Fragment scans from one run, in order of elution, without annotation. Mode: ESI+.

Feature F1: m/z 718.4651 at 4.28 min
{"masses": [83.052, 89.063, 102.059, 102.095, 115.080, 127.080, 130.091, 133.091, 144.108, 145.111, 158.124, 288.191, 361.216, 379.227],
 "heights": [9, 8, 6, 9, 5, 9, 10, 9, 100, 8, 8, 4, 4, 6]}

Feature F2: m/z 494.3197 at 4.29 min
{"masses": [73.031, 80.058, 87.047, 89.063, 102.071, 124.085, 133.091, 134.095, 146.099, 155.104, 177.120, 184.080, 491.279, 491.782],
 "heights": [19, 17, 14, 100, 28, 23, 89, 7, 9, 8, 29, 6, 8, 6]}

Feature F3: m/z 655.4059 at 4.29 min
{"masses": [87.048, 89.063, 111.048, 131.075, 133.091, 137.065, 155.076, 177.119, 195.130, 199.104, 243.132, 287.159, 652.367, 652.868],
 "heights": [12, 60, 9, 8, 100, 10, 9, 33, 8, 9, 9, 11, 16, 10]}

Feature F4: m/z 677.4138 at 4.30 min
{"masses": [87.047, 89.063, 111.049, 131.075, 133.091, 134.094, 137.065, 155.077, 177.119, 199.104, 287.160, 674.381, 674.883, 675.385],
 "heights": [15, 64, 9, 9, 100, 9, 9, 11, 33, 10, 9, 30, 21, 9]}

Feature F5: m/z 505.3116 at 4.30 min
{"masses": [80.057, 87.047, 89.063, 102.071, 124.085, 133.091, 144.083, 155.105, 166.096, 177.119, 180.109, 221.147, 229.073, 503.288],
 "heights": [9, 11, 75, 12, 7, 100, 26, 7, 15, 64, 8, 16, 11, 13]}

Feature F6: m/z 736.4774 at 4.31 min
{"masses": [83.052, 89.063, 102.059, 102.095, 115.080, 127.081, 144.108, 145.111, 158.124, 159.127, 302.209, 379.227, 558.350, 734.462],
 "heights": [6, 3, 6, 14, 4, 5, 100, 8, 13, 3, 4, 3, 5, 3]}

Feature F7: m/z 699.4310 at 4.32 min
{"masses": [87.047, 89.063, 123.086, 127.080, 130.092, 133.091, 144.108, 155.077, 177.119, 199.104, 481.283, 696.396, 696.900, 697.398],
 "heights": [15, 61, 10, 11, 20, 100, 74, 12, 39, 9, 9, 31, 20, 9]}

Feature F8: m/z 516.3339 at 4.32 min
{"masses": [73.031, 80.058, 87.048, 89.063, 102.072, 111.078, 124.086, 133.091, 134.095, 146.100, 177.119, 437.254, 481.282, 513.297],
 "heights": [13, 14, 9, 75, 29, 6, 23, 100, 7, 9, 27, 7, 7, 7]}

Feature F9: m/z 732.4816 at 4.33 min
{"masses": [83.053, 89.063, 102.059, 102.095, 115.080, 116.112, 127.080, 133.091, 144.108, 145.111, 158.124, 159.127, 558.349, 574.381],
 "heights": [10, 5, 5, 12, 6, 9, 7, 7, 100, 5, 77, 7, 6, 8]}

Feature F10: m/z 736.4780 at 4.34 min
{"masses": [83.053, 89.063, 102.059, 102.096, 115.080, 127.080, 133.091, 144.108, 145.111, 158.124, 159.128, 170.125, 302.209, 558.352],
 "heights": [7, 5, 6, 15, 5, 5, 4, 100, 8, 21, 5, 3, 3, 4]}

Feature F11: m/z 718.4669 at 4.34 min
{"masses": [83.053, 89.063, 116.075, 116.112, 127.080, 133.092, 144.108, 145.111, 158.124, 159.127, 233.164, 538.361, 556.371, 574.383],
 "heights": [6, 5, 6, 10, 9, 7, 63, 5, 100, 9, 5, 11, 8, 8]}

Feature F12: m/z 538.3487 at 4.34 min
{"masses": [73.031, 80.058, 87.048, 89.063, 102.072, 124.086, 133.091, 134.095, 146.100, 155.105, 177.120, 221.146, 481.281, 535.312],
 "heights": [11, 17, 10, 81, 29, 19, 100, 7, 8, 7, 33, 6, 5, 5]}

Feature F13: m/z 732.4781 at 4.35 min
{"masses": [83.052, 89.064, 102.059, 102.096, 115.080, 116.076, 116.112, 127.081, 133.092, 144.108, 145.112, 158.124, 159.127, 574.382],
 "heights": [10, 8, 6, 11, 7, 5, 10, 7, 9, 100, 5, 93, 9, 11]}

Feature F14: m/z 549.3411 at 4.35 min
{"masses": [89.063, 102.071, 123.086, 124.086, 130.091, 131.075, 133.091, 144.083, 144.108, 166.097, 177.120, 221.147, 547.318, 547.648],
 "heights": [61, 7, 8, 9, 12, 6, 100, 24, 25, 15, 55, 9, 11, 10]}

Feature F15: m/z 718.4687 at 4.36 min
{"masses": [83.053, 89.063, 116.076, 116.112, 123.086, 127.081, 144.108, 145.111, 158.124, 159.128, 233.164, 538.361, 556.373, 574.383],
 "heights": [7, 4, 7, 13, 5, 8, 60, 5, 100, 9, 5, 9, 7, 6]}

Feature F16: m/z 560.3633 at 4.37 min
{"masses": [73.032, 80.058, 87.048, 89.063, 102.072, 124.086, 133.092, 134.095, 144.108, 146.100, 155.106, 177.120, 221.148, 557.323],
 "heights": [11, 11, 15, 79, 24, 25, 100, 7, 28, 7, 10, 34, 6, 8]}

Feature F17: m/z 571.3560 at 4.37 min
{"masses": [89.063, 98.101, 113.065, 116.075, 116.112, 124.086, 133.092, 134.095, 144.083, 158.124, 166.097, 177.120, 221.148, 569.341],
 "heights": [68, 7, 6, 13, 17, 7, 100, 7, 31, 87, 19, 58, 13, 8]}

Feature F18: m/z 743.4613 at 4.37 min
{"masses": [87.048, 89.064, 116.112, 131.076, 133.092, 134.095, 155.076, 158.125, 175.104, 177.120, 311.094, 740.427, 740.930, 741.432],
 "heights": [15, 64, 12, 8, 87, 10, 8, 100, 8, 43, 26, 21, 17, 10]}

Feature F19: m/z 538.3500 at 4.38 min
{"masses": [87.048, 89.064, 102.072, 111.049, 113.064, 124.087, 133.091, 137.067, 155.077, 177.120, 393.227, 437.257, 481.282, 525.313],
 "heights": [16, 84, 15, 11, 10, 13, 100, 8, 10, 32, 11, 15, 16, 14]}

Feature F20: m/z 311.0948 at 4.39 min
{"masses": [92.054, 108.049, 127.056, 141.059, 154.068, 155.075, 156.018, 156.084, 157.086, 173.066, 218.033, 230.090, 245.114, 311.095],
 "heights": [19, 38, 4, 4, 10, 6, 37, 100, 6, 9, 8, 5, 10, 16]}

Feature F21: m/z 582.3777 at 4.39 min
{"masses": [73.032, 80.058, 87.048, 89.064, 102.072, 124.086, 131.076, 133.092, 146.100, 155.106, 177.120, 221.148, 579.340, 579.840],
 "heights": [9, 13, 11, 78, 30, 24, 6, 100, 9, 12, 42, 7, 9, 6]}

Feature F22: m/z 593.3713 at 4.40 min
{"masses": [87.048, 89.064, 102.072, 131.077, 133.092, 144.084, 158.124, 166.097, 177.120, 188.112, 221.148, 590.340, 591.343, 591.678],
 "heights": [7, 67, 8, 7, 100, 24, 12, 20, 53, 9, 16, 11, 18, 11]}

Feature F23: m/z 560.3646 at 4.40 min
{"masses": [87.048, 89.063, 98.101, 113.065, 116.076, 116.112, 123.086, 133.092, 144.108, 158.125, 159.128, 177.121, 233.165, 481.281],
 "heights": [4, 8, 6, 3, 14, 17, 9, 8, 9, 100, 9, 3, 8, 3]}

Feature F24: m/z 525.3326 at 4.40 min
{"masses": [87.048, 89.064, 91.052, 95.054, 111.049, 113.065, 123.085, 130.092, 131.076, 133.092, 137.066, 155.076, 177.120, 233.164],
 "heights": [24, 100, 10, 16, 13, 13, 24, 17, 10, 98, 22, 13, 33, 8]}

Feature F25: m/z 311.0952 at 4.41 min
{"masses": [92.054, 108.049, 127.056, 141.060, 154.068, 155.076, 156.018, 156.084, 157.087, 173.066, 218.034, 230.090, 245.115, 311.095],
 "heights": [20, 40, 4, 4, 11, 6, 35, 100, 6, 8, 9, 4, 10, 14]}

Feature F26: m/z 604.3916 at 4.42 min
{"masses": [80.058, 87.048, 89.064, 102.072, 124.086, 133.092, 134.096, 144.083, 146.100, 155.107, 177.120, 221.148, 359.177, 601.352],
 "heights": [7, 8, 66, 24, 26, 100, 7, 6, 8, 9, 37, 7, 12, 8]}

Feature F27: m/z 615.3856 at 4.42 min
{"masses": [87.048, 89.064, 133.092, 144.084, 144.109, 155.107, 166.098, 177.120, 188.112, 221.149, 525.312, 611.855, 612.353, 613.365],
 "heights": [10, 66, 100, 36, 8, 7, 15, 58, 8, 17, 8, 7, 11, 10]}

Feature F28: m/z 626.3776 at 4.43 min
{"masses": [80.058, 87.048, 89.064, 102.072, 124.086, 133.092, 144.084, 146.101, 155.106, 177.120, 221.148, 623.059, 623.369, 626.378],
 "heights": [3, 3, 17, 6, 7, 30, 3, 3, 3, 12, 2, 5, 3, 100]}

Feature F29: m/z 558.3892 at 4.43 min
{"masses": [87.048, 89.064, 98.101, 102.059, 102.096, 113.064, 116.076, 116.112, 123.086, 133.092, 144.108, 158.125, 159.128, 233.165],
 "heights": [9, 14, 7, 11, 7, 6, 12, 16, 19, 17, 75, 100, 8, 14]}

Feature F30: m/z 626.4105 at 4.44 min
{"masses": [73.032, 80.058, 87.048, 89.064, 102.073, 124.087, 133.093, 144.085, 146.101, 155.107, 177.122, 221.150, 623.066, 624.068],
 "heights": [7, 9, 10, 65, 20, 20, 100, 7, 9, 9, 41, 7, 31, 9]}

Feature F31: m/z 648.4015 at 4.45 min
{"masses": [80.059, 87.049, 89.064, 102.073, 124.087, 133.093, 144.084, 146.101, 155.107, 166.099, 177.122, 645.388, 645.887, 648.397],
 "heights": [2, 3, 17, 5, 6, 28, 3, 2, 3, 2, 12, 4, 2, 100]}

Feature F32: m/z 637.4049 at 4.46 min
{"masses": [89.064, 124.086, 133.093, 134.097, 144.085, 166.100, 177.121, 188.112, 221.150, 525.316, 613.372, 634.375, 635.378, 635.715],
 "heights": [62, 11, 100, 9, 22, 13, 55, 11, 14, 11, 9, 16, 25, 20]}

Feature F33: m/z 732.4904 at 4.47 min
{"masses": [83.053, 115.081, 116.077, 116.113, 127.082, 144.109, 158.126, 159.129, 233.166, 538.365, 539.369, 556.377, 574.388, 575.391],
 "heights": [6, 4, 6, 11, 4, 4, 100, 9, 3, 9, 3, 7, 13, 4]}

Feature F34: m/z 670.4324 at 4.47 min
{"masses": [89.064, 102.073, 124.087, 127.082, 130.093, 133.093, 144.085, 146.101, 155.108, 166.099, 177.121, 221.151, 667.402, 667.905],
 "heights": [56, 21, 23, 13, 17, 100, 9, 10, 10, 8, 43, 11, 13, 8]}

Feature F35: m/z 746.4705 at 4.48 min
{"masses": [83.053, 98.101, 113.065, 115.081, 116.076, 116.113, 127.082, 144.109, 158.126, 159.129, 570.354, 588.368, 589.371, 590.379],
 "heights": [10, 3, 2, 5, 6, 6, 4, 2, 100, 9, 2, 23, 9, 4]}

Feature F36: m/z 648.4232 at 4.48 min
{"masses": [80.058, 87.049, 89.064, 102.072, 113.065, 124.086, 130.091, 133.092, 146.100, 155.107, 177.121, 180.111, 230.114, 525.314],
 "heights": [10, 10, 55, 23, 12, 21, 8, 100, 8, 12, 31, 11, 8, 8]}

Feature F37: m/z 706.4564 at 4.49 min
{"masses": [83.051, 115.078, 123.084, 127.079, 130.090, 133.089, 233.160, 288.189, 289.189, 307.200, 325.210, 365.243, 383.254, 494.326],
 "heights": [31, 19, 41, 45, 100, 19, 22, 26, 38, 31, 27, 40, 19, 40]}

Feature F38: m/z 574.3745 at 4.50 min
{"masses": [72.083, 87.046, 98.099, 113.063, 116.073, 116.110, 123.084, 144.106, 158.122, 159.125, 233.161, 538.353, 556.364, 574.374],
 "heights": [2, 3, 9, 4, 14, 17, 10, 2, 100, 11, 8, 4, 2, 2]}

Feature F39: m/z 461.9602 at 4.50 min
{"masses": [73.030, 80.057, 87.046, 89.062, 90.065, 102.070, 111.075, 115.078, 124.084, 131.075, 133.089, 134.093, 146.098, 177.117],
 "heights": [21, 19, 15, 100, 5, 30, 5, 6, 24, 7, 83, 5, 8, 31]}

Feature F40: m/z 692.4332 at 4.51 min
{"masses": [87.047, 89.062, 102.070, 123.084, 124.085, 130.089, 133.090, 144.081, 144.106, 155.103, 156.106, 158.122, 177.117, 289.188],
 "heights": [15, 59, 22, 23, 25, 33, 100, 10, 21, 14, 18, 43, 47, 12]}

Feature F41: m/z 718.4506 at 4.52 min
{"masses": [83.051, 89.061, 102.057, 102.093, 127.078, 130.089, 133.088, 144.105, 145.108, 158.120, 558.338, 560.353, 714.916, 715.419],
 "heights": [7, 5, 6, 6, 8, 4, 6, 100, 8, 16, 4, 5, 11, 7]}

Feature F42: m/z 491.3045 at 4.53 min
{"masses": [73.030, 80.056, 87.046, 89.061, 90.064, 102.069, 124.083, 133.088, 134.091, 144.079, 146.097, 155.102, 177.116, 221.143],
 "heights": [24, 15, 13, 90, 7, 35, 30, 100, 9, 7, 8, 7, 32, 6]}

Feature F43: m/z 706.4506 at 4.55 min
{"masses": [83.051, 115.078, 123.083, 127.078, 130.088, 133.088, 144.105, 158.120, 159.124, 233.159, 288.186, 289.185, 307.197, 325.207],
 "heights": [36, 19, 46, 49, 100, 18, 79, 80, 22, 19, 20, 26, 27, 25]}

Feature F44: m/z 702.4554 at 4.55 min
{"masses": [83.051, 89.062, 116.109, 123.083, 127.078, 130.089, 133.089, 144.105, 158.121, 159.123, 233.159, 288.187, 289.187, 307.198],
 "heights": [15, 8, 11, 23, 20, 31, 7, 75, 100, 11, 17, 7, 10, 10]}

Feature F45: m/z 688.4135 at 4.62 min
{"masses": [102.053, 102.089, 123.078, 127.073, 144.099, 145.102, 170.115, 233.150, 289.175, 365.226, 508.317, 509.320, 526.327, 544.337],
 "heights": [6, 6, 10, 7, 100, 8, 3, 12, 4, 3, 12, 4, 6, 5]}

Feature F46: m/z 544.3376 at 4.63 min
{"masses": [84.079, 87.043, 97.063, 100.074, 102.053, 102.089, 123.078, 124.080, 137.093, 144.099, 145.102, 193.119, 233.149, 289.175],
 "heights": [5, 4, 3, 3, 12, 8, 18, 2, 4, 100, 8, 2, 10, 4]}

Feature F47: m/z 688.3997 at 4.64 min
{"masses": [102.051, 102.087, 123.076, 127.070, 144.096, 145.099, 162.106, 170.111, 233.145, 289.170, 508.307, 509.310, 526.317, 544.327],
 "heights": [6, 7, 11, 7, 100, 8, 3, 4, 12, 4, 10, 3, 5, 4]}

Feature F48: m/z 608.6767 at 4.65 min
{"masses": [73.026, 80.051, 87.040, 89.056, 102.064, 124.076, 133.081, 134.084, 144.071, 146.088, 155.093, 166.084, 177.105, 221.130],
 "heights": [12, 13, 12, 62, 29, 30, 100, 7, 9, 11, 10, 7, 43, 9]}

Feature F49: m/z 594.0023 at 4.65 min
{"masses": [73.026, 80.051, 87.041, 89.056, 102.064, 124.076, 133.081, 144.071, 146.088, 155.093, 177.105, 343.152, 344.156, 591.296],
 "heights": [14, 12, 11, 71, 34, 34, 100, 10, 13, 10, 41, 53, 13, 12]}

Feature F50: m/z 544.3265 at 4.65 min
{"masses": [84.077, 87.040, 89.056, 102.051, 102.088, 123.075, 130.080, 133.081, 137.091, 144.096, 145.099, 193.115, 233.144, 289.168],
 "heights": [4, 6, 6, 15, 10, 20, 4, 4, 4, 100, 8, 3, 12, 4]}

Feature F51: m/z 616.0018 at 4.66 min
{"masses": [73.026, 80.051, 87.040, 89.056, 102.063, 124.076, 133.081, 144.071, 146.088, 166.083, 177.105, 221.130, 613.977, 614.314],
 "heights": [10, 12, 12, 65, 22, 27, 100, 26, 16, 18, 57, 12, 14, 14]}

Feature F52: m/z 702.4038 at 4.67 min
{"masses": [116.064, 116.100, 123.074, 127.068, 158.109, 159.112, 233.142, 408.253, 464.276, 522.314, 523.317, 540.324, 558.333, 559.337],
 "heights": [6, 10, 6, 4, 100, 9, 7, 4, 4, 12, 4, 11, 15, 5]}

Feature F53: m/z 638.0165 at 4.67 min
{"masses": [73.024, 80.050, 87.040, 89.055, 102.062, 124.074, 133.079, 134.082, 144.069, 146.086, 155.091, 166.081, 177.103, 221.127],
 "heights": [10, 12, 10, 63, 28, 32, 100, 7, 11, 13, 13, 9, 45, 9]}

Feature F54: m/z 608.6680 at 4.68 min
{"masses": [73.024, 80.050, 87.039, 89.055, 102.062, 124.073, 133.078, 146.086, 155.091, 177.102, 180.092, 181.095, 303.154, 304.158],
 "heights": [13, 17, 17, 58, 36, 37, 100, 11, 9, 38, 76, 11, 55, 9]}

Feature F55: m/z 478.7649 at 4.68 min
{"masses": [73.024, 80.050, 87.039, 89.055, 90.058, 102.062, 124.074, 133.078, 134.082, 137.054, 146.086, 177.102, 184.062, 358.135],
 "heights": [37, 22, 18, 94, 6, 43, 30, 100, 6, 6, 9, 33, 8, 6]}

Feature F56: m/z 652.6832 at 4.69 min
{"masses": [73.025, 80.050, 87.039, 89.055, 102.062, 124.074, 133.079, 134.082, 144.069, 146.086, 155.090, 166.080, 177.103, 221.126],
 "heights": [9, 10, 10, 60, 25, 31, 100, 6, 11, 15, 12, 8, 40, 9]}

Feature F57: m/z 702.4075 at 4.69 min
{"masses": [98.091, 101.054, 116.065, 116.101, 123.074, 127.069, 158.110, 159.113, 233.142, 408.254, 464.278, 522.316, 540.326, 558.336],
 "heights": [4, 4, 8, 14, 8, 5, 100, 11, 8, 4, 4, 10, 9, 11]}

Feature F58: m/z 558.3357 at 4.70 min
{"masses": [72.077, 87.040, 97.060, 98.092, 113.054, 116.065, 116.101, 123.074, 158.110, 159.113, 233.142, 522.317, 540.326, 558.334],
 "heights": [3, 3, 2, 8, 4, 15, 19, 10, 100, 9, 6, 2, 1, 1]}

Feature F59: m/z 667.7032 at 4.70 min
{"masses": [73.025, 80.050, 87.040, 89.055, 102.063, 124.075, 131.063, 133.079, 144.070, 146.086, 155.092, 166.082, 177.103, 221.127],
 "heights": [12, 11, 14, 64, 25, 29, 6, 100, 11, 15, 12, 11, 44, 10]}

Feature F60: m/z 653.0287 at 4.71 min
{"masses": [73.024, 80.051, 87.040, 89.055, 102.062, 124.074, 131.063, 133.079, 134.082, 144.069, 146.086, 155.091, 177.104, 221.127],
 "heights": [12, 12, 15, 65, 27, 31, 7, 100, 7, 9, 13, 11, 42, 8]}

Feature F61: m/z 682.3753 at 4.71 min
{"masses": [73.025, 80.051, 87.040, 89.055, 102.063, 124.074, 131.064, 133.079, 144.069, 146.087, 155.091, 166.082, 177.104, 221.127],
 "heights": [8, 11, 13, 56, 27, 29, 8, 100, 13, 14, 14, 12, 43, 10]}

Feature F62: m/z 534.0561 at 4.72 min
{"masses": [73.026, 80.052, 87.041, 89.057, 102.064, 123.076, 124.077, 130.082, 131.065, 133.081, 144.072, 146.089, 155.094, 177.106],
 "heights": [29, 19, 17, 94, 38, 14, 38, 18, 6, 100, 7, 12, 6, 39]}

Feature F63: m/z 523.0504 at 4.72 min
{"masses": [73.026, 80.052, 87.041, 89.057, 102.064, 111.069, 124.077, 133.081, 134.085, 144.072, 146.089, 155.094, 177.106, 221.131],
 "heights": [27, 21, 17, 96, 37, 5, 32, 100, 7, 8, 12, 5, 38, 5]}

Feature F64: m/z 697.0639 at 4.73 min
{"masses": [87.041, 89.057, 102.064, 116.103, 124.077, 133.081, 144.097, 146.089, 158.112, 177.106, 233.146, 522.325, 540.335, 558.344],
 "heights": [8, 29, 15, 13, 17, 56, 9, 8, 100, 25, 9, 9, 8, 11]}

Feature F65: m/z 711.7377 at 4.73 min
{"masses": [80.052, 87.041, 89.057, 102.064, 124.077, 133.081, 144.072, 144.097, 146.089, 155.094, 158.112, 166.084, 177.106, 221.131],
 "heights": [10, 12, 60, 26, 28, 100, 14, 14, 15, 16, 22, 11, 48, 12]}

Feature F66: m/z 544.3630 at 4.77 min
{"masses": [84.083, 87.046, 89.062, 100.078, 102.058, 102.094, 123.084, 124.085, 133.089, 137.099, 144.106, 145.109, 233.160, 289.188],
 "heights": [6, 5, 5, 3, 16, 9, 17, 3, 5, 3, 100, 9, 10, 3]}

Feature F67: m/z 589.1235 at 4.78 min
{"masses": [73.030, 80.057, 87.046, 89.062, 102.070, 124.084, 131.074, 133.089, 144.081, 146.098, 155.103, 177.117, 221.145, 343.174],
 "heights": [18, 16, 13, 74, 38, 37, 6, 100, 6, 15, 11, 44, 7, 12]}

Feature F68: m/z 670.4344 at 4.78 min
{"masses": [83.051, 102.058, 102.094, 123.084, 127.079, 133.089, 144.106, 145.109, 162.117, 233.160, 289.188, 508.340, 526.351, 544.363],
 "heights": [9, 6, 9, 10, 17, 6, 100, 8, 3, 11, 4, 10, 5, 5]}

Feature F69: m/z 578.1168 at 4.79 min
{"masses": [73.030, 80.057, 87.046, 89.062, 102.070, 124.084, 131.073, 133.089, 134.093, 144.081, 146.098, 155.103, 177.117, 221.145],
 "heights": [18, 19, 14, 73, 41, 34, 6, 100, 6, 6, 16, 10, 41, 8]}

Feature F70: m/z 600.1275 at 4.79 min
{"masses": [73.030, 80.057, 87.046, 89.062, 102.070, 124.084, 131.073, 133.089, 134.093, 144.081, 146.098, 155.103, 177.117, 221.144],
 "heights": [16, 17, 14, 73, 37, 37, 5, 100, 7, 7, 16, 10, 39, 7]}

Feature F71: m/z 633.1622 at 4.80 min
{"masses": [73.032, 80.058, 87.048, 89.064, 102.072, 124.087, 131.076, 133.092, 134.096, 144.084, 146.101, 155.107, 177.121, 221.150],
 "heights": [14, 15, 14, 63, 37, 35, 7, 100, 6, 7, 17, 10, 42, 8]}

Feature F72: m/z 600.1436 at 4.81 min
{"masses": [73.032, 80.058, 87.048, 89.064, 102.073, 124.087, 131.076, 133.092, 134.096, 146.101, 155.107, 168.115, 177.121, 221.149],
 "heights": [18, 18, 13, 76, 38, 39, 6, 100, 7, 19, 9, 5, 40, 7]}

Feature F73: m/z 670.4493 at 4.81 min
{"masses": [87.048, 89.064, 102.072, 124.087, 127.082, 133.092, 144.084, 144.109, 146.101, 166.098, 177.121, 188.113, 221.149, 232.141],
 "heights": [13, 54, 21, 26, 10, 100, 35, 59, 16, 33, 61, 21, 18, 10]}

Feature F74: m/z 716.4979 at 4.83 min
{"masses": [83.054, 116.077, 116.113, 123.087, 127.082, 158.126, 159.130, 233.167, 408.298, 522.372, 523.375, 540.383, 558.395, 559.398],
 "heights": [7, 6, 11, 6, 5, 100, 9, 7, 4, 11, 4, 10, 13, 4]}

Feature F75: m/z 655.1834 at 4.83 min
{"masses": [73.032, 80.059, 87.049, 89.065, 102.073, 117.097, 124.087, 131.078, 133.093, 134.097, 146.102, 155.108, 177.122, 221.151],
 "heights": [12, 14, 14, 62, 36, 5, 37, 6, 100, 7, 18, 13, 41, 8]}

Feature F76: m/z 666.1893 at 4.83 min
{"masses": [73.032, 80.059, 87.049, 89.065, 102.073, 124.087, 131.077, 133.093, 134.097, 144.085, 146.102, 155.108, 177.122, 221.151],
 "heights": [12, 14, 15, 63, 34, 37, 6, 100, 7, 6, 17, 13, 42, 7]}

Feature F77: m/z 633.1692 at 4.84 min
{"masses": [73.032, 80.059, 87.049, 89.065, 102.073, 113.065, 124.088, 131.077, 133.093, 134.098, 146.102, 155.107, 177.122, 221.150],
 "heights": [16, 17, 13, 68, 41, 5, 39, 7, 100, 6, 16, 9, 38, 6]}

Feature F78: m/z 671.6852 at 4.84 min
{"masses": [73.033, 80.059, 87.049, 89.065, 102.073, 124.087, 133.093, 144.085, 146.102, 155.108, 166.099, 168.116, 177.122, 221.151],
 "heights": [10, 12, 14, 64, 31, 33, 100, 12, 18, 10, 12, 7, 45, 11]}

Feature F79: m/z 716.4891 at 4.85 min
{"masses": [83.053, 89.063, 116.076, 116.112, 123.086, 127.081, 133.092, 158.124, 159.128, 177.120, 233.164, 522.365, 540.376, 558.388],
 "heights": [8, 5, 6, 12, 6, 5, 8, 100, 9, 4, 7, 10, 9, 12]}

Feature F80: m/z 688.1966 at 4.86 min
{"masses": [73.032, 80.058, 87.048, 89.064, 102.072, 124.086, 130.092, 131.076, 133.091, 134.095, 146.100, 155.106, 177.120, 221.147],
 "heights": [12, 13, 14, 62, 34, 40, 10, 6, 100, 6, 18, 14, 41, 6]}

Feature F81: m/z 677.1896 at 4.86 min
{"masses": [73.032, 80.058, 87.048, 89.064, 102.072, 117.096, 124.086, 131.076, 133.092, 134.095, 146.100, 155.106, 177.120, 221.147],
 "heights": [12, 13, 16, 59, 38, 5, 38, 7, 100, 7, 18, 13, 39, 8]}

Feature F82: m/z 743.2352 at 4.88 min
{"masses": [73.032, 80.058, 87.048, 89.064, 102.072, 117.096, 124.086, 131.076, 133.092, 134.096, 146.101, 155.107, 177.121, 221.149],
 "heights": [10, 11, 14, 62, 33, 7, 39, 7, 100, 7, 20, 14, 44, 9]}

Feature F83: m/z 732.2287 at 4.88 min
{"masses": [73.032, 80.058, 87.048, 89.064, 102.072, 124.087, 131.077, 133.092, 134.096, 146.101, 155.106, 158.125, 177.121, 221.149],
 "heights": [10, 13, 14, 56, 34, 39, 8, 100, 7, 20, 13, 11, 43, 9]}

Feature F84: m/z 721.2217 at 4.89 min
{"masses": [73.032, 80.058, 87.048, 89.064, 102.072, 102.096, 124.087, 133.092, 144.109, 146.101, 155.107, 158.125, 177.121, 221.149],
 "heights": [10, 13, 16, 56, 32, 8, 40, 100, 82, 20, 14, 16, 40, 7]}

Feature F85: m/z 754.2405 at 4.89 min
{"masses": [73.032, 80.058, 87.048, 89.064, 102.072, 117.097, 124.086, 131.077, 133.092, 146.101, 155.106, 168.115, 177.121, 221.149],
 "heights": [11, 11, 14, 56, 32, 6, 37, 8, 100, 21, 15, 7, 43, 9]}

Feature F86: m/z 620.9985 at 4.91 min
{"masses": [73.031, 80.057, 87.047, 89.063, 102.071, 117.095, 124.085, 131.075, 133.090, 134.094, 146.099, 155.105, 177.118, 221.146],
 "heights": [21, 19, 16, 73, 42, 5, 42, 6, 100, 6, 18, 12, 36, 5]}

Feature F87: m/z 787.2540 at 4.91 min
{"masses": [73.031, 80.057, 87.047, 89.063, 102.071, 117.095, 124.085, 131.075, 133.090, 146.099, 155.105, 168.113, 177.118, 221.146],
 "heights": [8, 10, 14, 54, 31, 7, 39, 8, 100, 22, 14, 8, 48, 10]}

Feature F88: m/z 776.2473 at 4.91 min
{"masses": [73.031, 80.057, 87.047, 89.063, 102.071, 117.095, 124.085, 131.074, 133.091, 146.099, 155.104, 168.113, 177.118, 221.146],
 "heights": [9, 10, 14, 55, 30, 7, 38, 7, 100, 22, 17, 7, 47, 10]}

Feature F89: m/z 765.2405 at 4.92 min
{"masses": [73.031, 80.057, 87.047, 89.063, 102.071, 117.095, 124.085, 131.075, 133.091, 146.099, 155.105, 168.113, 177.118, 221.146],
 "heights": [7, 11, 15, 59, 34, 6, 41, 8, 100, 23, 15, 7, 45, 9]}

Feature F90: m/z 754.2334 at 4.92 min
{"masses": [73.031, 80.057, 87.047, 89.063, 102.071, 117.095, 124.085, 131.075, 133.090, 146.099, 155.104, 168.113, 177.118, 221.146],
 "heights": [11, 14, 16, 62, 33, 7, 40, 9, 100, 20, 15, 8, 45, 9]}

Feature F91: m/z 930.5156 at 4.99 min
{"masses": [80.050, 87.040, 89.055, 102.062, 117.085, 124.074, 131.064, 133.079, 146.086, 155.091, 168.099, 175.087, 177.103, 221.128],
 "heights": [7, 14, 53, 24, 9, 31, 10, 100, 21, 13, 10, 8, 51, 14]}

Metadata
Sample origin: Homo sapiens
MS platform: maXis
Extract: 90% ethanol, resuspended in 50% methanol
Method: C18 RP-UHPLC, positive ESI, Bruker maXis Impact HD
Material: feces (swab extract)
Study: feeding study
Tags: human, fecal, swab wash test
